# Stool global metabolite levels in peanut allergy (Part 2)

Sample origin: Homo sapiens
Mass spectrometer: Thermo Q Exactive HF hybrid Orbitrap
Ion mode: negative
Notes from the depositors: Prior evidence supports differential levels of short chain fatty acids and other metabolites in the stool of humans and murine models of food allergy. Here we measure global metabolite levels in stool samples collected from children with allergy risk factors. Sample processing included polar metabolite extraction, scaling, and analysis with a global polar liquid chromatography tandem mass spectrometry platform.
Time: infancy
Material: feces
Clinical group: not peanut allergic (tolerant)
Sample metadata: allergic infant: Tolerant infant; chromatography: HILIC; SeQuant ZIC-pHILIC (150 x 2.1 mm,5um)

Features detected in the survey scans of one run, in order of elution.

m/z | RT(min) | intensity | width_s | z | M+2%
122.024 | 5.56 | 1.3e7 | 25 | 1 | -
87.058 | 5.56 | 7.2e5 | 6 | - | -
204.014 | 5.58 | 5.6e5 | 15 | 1 | -
117.055 | 5.61 | 1.5e6 | 21 | 1 | -
238.072 | 5.61 | 7.9e5 | 20 | 1 | -
409.141 | 5.61 | 5.9e5 | 15 | 1 | -
139.051 | 5.61 | 4.1e5 | 10 | - | -
204.066 | 5.63 | 6.2e7 | 22 | 1 | -
177.076 | 5.66 | 4.5e5 | 29 | - | -
226.048 | 5.66 | 3.2e5 | 21 | 1 | -
166.017 | 5.68 | 4.9e6 | 19 | 1 | 2
255.089 | 5.77 | 5.6e5 | 26 | 1 | -
211.061 | 5.77 | 4.0e5 | 21 | 1 | -
274.093 | 5.77 | 3.2e5 | 29 | 1 | -
161.045 | 5.83 | 2.7e7 | 24 | 1 | 1
111.019 | 5.83 | 2.4e7 | 17 | 1 | -
174.077 | 5.83 | 1.6e6 | 27 | 1 | -
188.092 | 5.83 | 1.4e6 | 29 | 1 | -
115.039 | 5.83 | 4.0e5 | 19 | 1 | -
159.029 | 5.83 | 3.9e5 | 20 | - | -
254.070 | 5.93 | 7.3e5 | 22 | 1 | -
103.058 | 5.93 | 5.1e5 | 19 | 1 | -
103.039 | 5.95 | 3.8e7 | 23 | 1 | -
165.041 | 5.95 | 8.4e6 | 17 | 1 | -
112.985 | 5.97 | 5.0e5 | 47 | - | -
187.108 | 5.97 | 4.1e5 | 27 | - | -
132.066 | 6.00 | 5.7e5 | 15 | - | -
184.061 | 6.00 | 4.6e5 | 26 | - | -
100.985 | 6.02 | 5.5e5 | 40 | - | -
216.087 | 6.02 | 4.8e5 | 29 | - | -
103.058 | 6.04 | 3.8e5 | 12 | - | -
240.056 | 6.04 | 3.2e5 | 30 | - | -
87.008 | 6.06 | 3.1e6 | 27 | 1 | -
105.055 | 6.09 | 6.6e5 | 13 | - | -
158.082 | 6.11 | 1.1e6 | 26 | 1 | -
73.040 | 6.11 | 5.8e5 | 6 | - | -
73.017 | 6.11 | 3.7e5 | 6 | - | -
73.040 | 6.14 | 7.6e5 | 8 | - | -
73.017 | 6.18 | 9.5e5 | 5 | - | -
179.038 | 6.18 | 6.0e5 | 26 | 1 | 7
422.176 | 6.20 | 3.5e5 | 37 | 1 | -
73.017 | 6.22 | 1.6e6 | 5 | 1 | -
73.040 | 6.22 | 1.1e6 | 5 | - | -
75.032 | 6.24 | 4.5e5 | 7 | - | -
155.045 | 6.26 | 2.6e6 | 16 | 1 | -
217.119 | 6.26 | 3.8e5 | 55 | - | -
73.040 | 6.29 | 2.4e6 | 8 | - | -
73.017 | 6.29 | 2.2e6 | 7 | - | -
195.033 | 6.31 | 4.9e5 | 24 | - | -
230.089 | 6.36 | 9.1e5 | 31 | - | -
437.214 | 6.36 | 4.2e5 | 21 | 1 | -
281.099 | 6.36 | 3.5e5 | 27 | 1 | -
73.028 | 6.38 | 1.8e8 | 23 | 1 | -
218.103 | 6.38 | 1.3e7 | 26 | 1 | -
258.146 | 6.38 | 4.0e5 | 31 | 1 | -
393.188 | 6.41 | 3.3e5 | 13 | 1 | -
144.030 | 6.41 | 3.3e5 | 18 | - | -
73.040 | 6.43 | 2.9e6 | 6 | 1 | -
174.056 | 6.43 | 1.6e6 | 16 | - | -
134.046 | 6.46 | 2.7e6 | 17 | 1 | -
73.017 | 6.46 | 1.7e6 | 4 | 1 | -
177.076 | 6.46 | 3.5e5 | 13 | - | -
73.040 | 6.48 | 2.7e6 | 6 | 1 | -
385.128 | 6.48 | 3.2e5 | 12 | 1 | -
173.045 | 6.51 | 3.1e5 | 19 | - | -
174.077 | 6.53 | 1.4e7 | 22 | 1 | -
73.040 | 6.53 | 1.7e6 | 9 | - | -
161.045 | 6.56 | 5.8e6 | 18 | 1 | 2
73.040 | 6.56 | 1.3e6 | 6 | - | -
73.017 | 6.56 | 1.2e6 | 7 | - | -
147.065 | 6.58 | 1.5e7 | 21 | 1 | -
172.061 | 6.58 | 4.5e5 | 18 | 1 | -
130.050 | 6.60 | 5.1e6 | 19 | 1 | -
181.005 | 6.60 | 4.2e5 | 7 | 1 | -
341.102 | 6.60 | 3.6e5 | 13 | - | -
82.953 | 6.60 | 3.1e5 | 12 | - | -
166.017 | 6.63 | 2.6e7 | 19 | 1 | 3
143.071 | 6.63 | 1.7e6 | 19 | 1 | 4
181.094 | 6.63 | 4.8e5 | 12 | 1 | -
181.050 | 6.65 | 4.7e7 | 19 | 1 | -
164.057 | 6.68 | 2.3e6 | 16 | 1 | 11
173.081 | 6.68 | 1.1e6 | 19 | - | -
216.087 | 6.70 | 5.0e5 | 27 | 1 | -
175.061 | 6.73 | 2.4e6 | 22 | 1 | -
169.061 | 6.73 | 9.1e5 | 16 | - | -
187.072 | 6.75 | 8.1e5 | 22 | 1 | 4
144.066 | 6.77 | 1.4e6 | 22 | - | -
234.098 | 6.88 | 2.6e6 | 19 | 1 | -
103.039 | 6.90 | 2.2e7 | 24 | 1 | -
111.019 | 6.92 | 4.6e5 | 23 | - | -
103.058 | 6.96 | 3.1e5 | 17 | - | -
324.023 | 6.99 | 5.0e5 | 21 | - | -
206.049 | 6.99 | 4.1e5 | 25 | 1 | 3
164.071 | 7.06 | 2.2e7 | 19 | 1 | -
174.098 | 7.08 | 7.8e5 | 15 | - | -
135.065 | 7.13 | 1.2e6 | 22 | 1 | -
133.050 | 7.15 | 2.3e7 | 29 | 1 | -
160.061 | 7.15 | 1.6e7 | 25 | 1 | -
89.038 | 7.15 | 4.4e5 | 6 | - | -
161.045 | 7.17 | 6.6e6 | 27 | - | -
